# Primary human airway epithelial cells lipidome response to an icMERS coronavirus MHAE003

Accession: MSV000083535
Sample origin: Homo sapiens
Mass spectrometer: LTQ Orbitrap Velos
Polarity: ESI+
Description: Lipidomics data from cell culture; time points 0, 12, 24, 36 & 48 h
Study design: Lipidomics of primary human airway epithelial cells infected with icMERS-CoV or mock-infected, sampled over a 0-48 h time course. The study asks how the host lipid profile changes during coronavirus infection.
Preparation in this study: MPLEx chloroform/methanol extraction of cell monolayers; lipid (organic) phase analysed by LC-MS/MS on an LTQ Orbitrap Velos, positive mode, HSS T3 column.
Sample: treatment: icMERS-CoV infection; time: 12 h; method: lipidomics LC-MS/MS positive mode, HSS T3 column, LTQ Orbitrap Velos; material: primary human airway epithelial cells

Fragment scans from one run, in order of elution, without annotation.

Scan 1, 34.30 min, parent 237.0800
mass/charge	116.9680	134.9785	195.0359	237.0830
Rel. Int.	546	72	1000	141

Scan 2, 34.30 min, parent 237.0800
mass/charge	195.1070	195.7650	219.2006
Rel. Int.	1000	142	144

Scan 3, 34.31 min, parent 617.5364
mass/charge	106.9107	276.2690	363.1708	480.1937	530.4307
Rel. Int.	47	40	127	48	1000

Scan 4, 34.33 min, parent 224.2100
mass/charge	57.9927	143.1635	167.2075	167.9836
Rel. Int.	53	45	1000	88

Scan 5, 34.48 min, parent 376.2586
mass/charge	124.1436	139.1802	149.1814	163.0864	165.2126	207.2358	221.2076	263.3249	265.2979	279.2227	292.3618	293.3263	294.2214	302.2931	320.3303	328.2248	358.4089	359.3838	367.8169
Rel. Int.	184	50	47	45	130	68	57	46	41	44	107	348	47	134	62	46	1000	160	41

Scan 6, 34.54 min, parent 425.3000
mass/charge	99.1173	141.1838	149.1014	155.2050	313.3517	341.4119	365.2836	368.6771	369.4068
Rel. Int.	419	177	45	197	104	218	43	57	1000

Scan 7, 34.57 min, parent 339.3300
mass/charge	97.1029	111.1483	121.1134	123.0745	125.1183	135.1638	137.1642	139.1692	149.1585	151.1422	153.1843	163.1866	171.2007	199.2444	209.2329	223.2539	227.2673	241.2774	249.1924	255.3208	268.1988	279.2960	283.3171
Rel. Int.	145	132	69	183	115	106	108	120	98	106	138	95	113	206	61	78	320	225	70	318	53	84	1000

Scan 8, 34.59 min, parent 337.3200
mass/charge	123.1644	127.1649	137.1796	151.1519	155.1590	165.1822	195.1298	197.2399	199.2553	209.1731	223.2703	225.2672	241.2897	253.1748	263.2770	281.3020	293.0264	295.3530
Rel. Int.	595	250	600	1000	98	396	166	146	115	107	146	167	118	287	294	531	99	258

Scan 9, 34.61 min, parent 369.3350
mass/charge	85.1011	129.1157	149.1974	243.2249	244.1772	313.3641	326.7020	327.3578	340.8716	352.4080
Rel. Int.	958	76	280	1000	78	395	43	81	113	144

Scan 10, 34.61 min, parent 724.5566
mass/charge	195.0357	518.4056	630.5295
Rel. Int.	112	155	1000

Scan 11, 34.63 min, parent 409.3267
mass/charge	353.4002	354.1807
Rel. Int.	1000	72

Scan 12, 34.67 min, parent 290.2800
mass/charge	137.1389	149.0318	185.1489	205.2621	227.1058	233.2497	235.0822	258.7638	273.2291	273.9655
Rel. Int.	55	68	55	82	189	86	252	46	1000	52

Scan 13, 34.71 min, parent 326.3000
mass/charge	123.0964	228.2884	228.8889	266.3142
Rel. Int.	44	1000	64	91

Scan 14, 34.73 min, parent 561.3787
mass/charge	448.5454	449.5299	501.5478	503.3365	505.5191	515.5991	516.5842	517.5441	525.6373	529.8810	542.6979	543.6436	544.7188
Rel. Int.	113	85	168	254	157	93	140	41	53	68	347	1000	104

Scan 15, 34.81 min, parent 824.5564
mass/charge	287.2713	463.5120	507.4567	523.5818	542.4636	543.5773	558.3651	582.5619	598.7474	631.7084	639.7336	652.8567	661.6763	683.7216	684.5192	686.0817	688.5697	701.8214	712.8983	723.0060	730.6903	736.8739	737.7727	739.6819	761.7034	764.7521	765.7394	767.0098	775.0884	781.9504	789.5685	792.8824	806.6772	807.6680	808.5758	816.7809
Rel. Int.	142	83	95	93	142	86	113	87	80	95	410	104	81	182	83	89	78	93	307	96	85	131	320	242	93	206	710	160	80	271	93	126	1000	212	89	114

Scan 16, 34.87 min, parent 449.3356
mass/charge	109.1452	123.1149	137.1602	149.1677	189.1069	197.0845	207.2374	291.2549	309.3854	327.3221	376.4146	389.4744	390.4637	393.3995	408.3383	414.4506	420.6573
Rel. Int.	78	152	147	77	67	76	81	121	73	168	80	1000	110	820	66	70	57

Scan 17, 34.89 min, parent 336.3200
mass/charge	135.0653	137.0449	142.1751	149.1546	151.1354	156.1724	163.1308	234.0595	235.1904	254.1641	276.7110	320.6766
Rel. Int.	290	572	359	499	479	463	342	785	798	1000	301	562

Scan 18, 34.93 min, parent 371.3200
mass/charge	111.1444	129.0684	147.0827	203.1388	259.2144	259.8672	329.3190
Rel. Int.	45	259	237	44	1000	82	313

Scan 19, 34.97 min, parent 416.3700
mass/charge	360.4003	371.4492	398.4886	399.4124	401.4905	402.0912
Rel. Int.	59	271	170	46	1000	71

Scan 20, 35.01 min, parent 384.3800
mass/charge	103.1276	132.0277	175.0590	258.3119	284.7278	305.7694	325.3982	328.3257	339.3260	348.4251	349.2906	350.3320	369.3850
Rel. Int.	852	229	1000	285	205	143	704	998	306	567	414	226	148

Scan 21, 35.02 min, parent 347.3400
mass/charge	107.1391	125.1679	135.1102	137.1730	149.1103	161.0380	163.1317	165.2088	175.1920	179.2261	189.2301	203.2461	204.2584	207.2524	207.9497	217.2224	219.1427	221.2471	249.2599	263.3120	287.2130	288.2638	291.2520	301.7926	303.3708	306.3430	311.2808
Rel. Int.	82	80	635	160	530	89	143	226	383	239	235	801	71	120	76	295	87	96	86	162	119	85	1000	83	130	63	142

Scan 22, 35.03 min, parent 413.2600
mass/charge	111.1441	143.1679	203.2321	245.2333	255.3063	301.3422	314.7079	340.7277	352.6777	356.4082	357.3955	359.3979	366.6531	367.7205	369.6796	381.6511	404.3898
Rel. Int.	94	99	93	129	158	1000	83	101	320	848	648	91	334	222	199	95	131

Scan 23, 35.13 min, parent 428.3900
mass/charge	244.3068	269.0586	270.2780	319.0761	341.2819	372.4615	383.4044	386.4277	410.4854	411.4515
Rel. Int.	219	53	51	121	56	87	51	51	1000	385

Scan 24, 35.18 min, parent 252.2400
mass/charge	138.1461	140.1449	153.1552	155.1846	180.2152	180.9862	195.1898
Rel. Int.	248	205	283	49	1000	58	94

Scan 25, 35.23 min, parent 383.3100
mass/charge	83.0788	116.1050	117.0143	257.2850	299.3571	326.3423	327.3655	348.3202	366.3557
Rel. Int.	263	1000	146	220	143	200	510	157	568

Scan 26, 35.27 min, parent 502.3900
mass/charge	445.4086	446.4996	485.4866
Rel. Int.	46	62	1000

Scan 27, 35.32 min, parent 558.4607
mass/charge	498.4619	501.8668	502.5252	540.6076	541.5796
Rel. Int.	43	65	139	1000	161

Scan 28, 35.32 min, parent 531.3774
mass/charge	227.0830	269.0940	321.1254	363.1361	377.1882	419.1984	433.2502	475.2605	489.3133
Rel. Int.	89	46	60	68	1000	745	658	383	99

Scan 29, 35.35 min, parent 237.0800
mass/charge	116.9681	134.9787	195.0361	237.0833
Rel. Int.	511	75	1000	138

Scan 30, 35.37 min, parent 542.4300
mass/charge	123.1169	124.1203	283.2639	284.2665	300.2898	301.2935	302.2955	340.3213	341.3243	342.3272	542.4290
Rel. Int.	323	196	31	42	32	56	31	389	758	625	1000
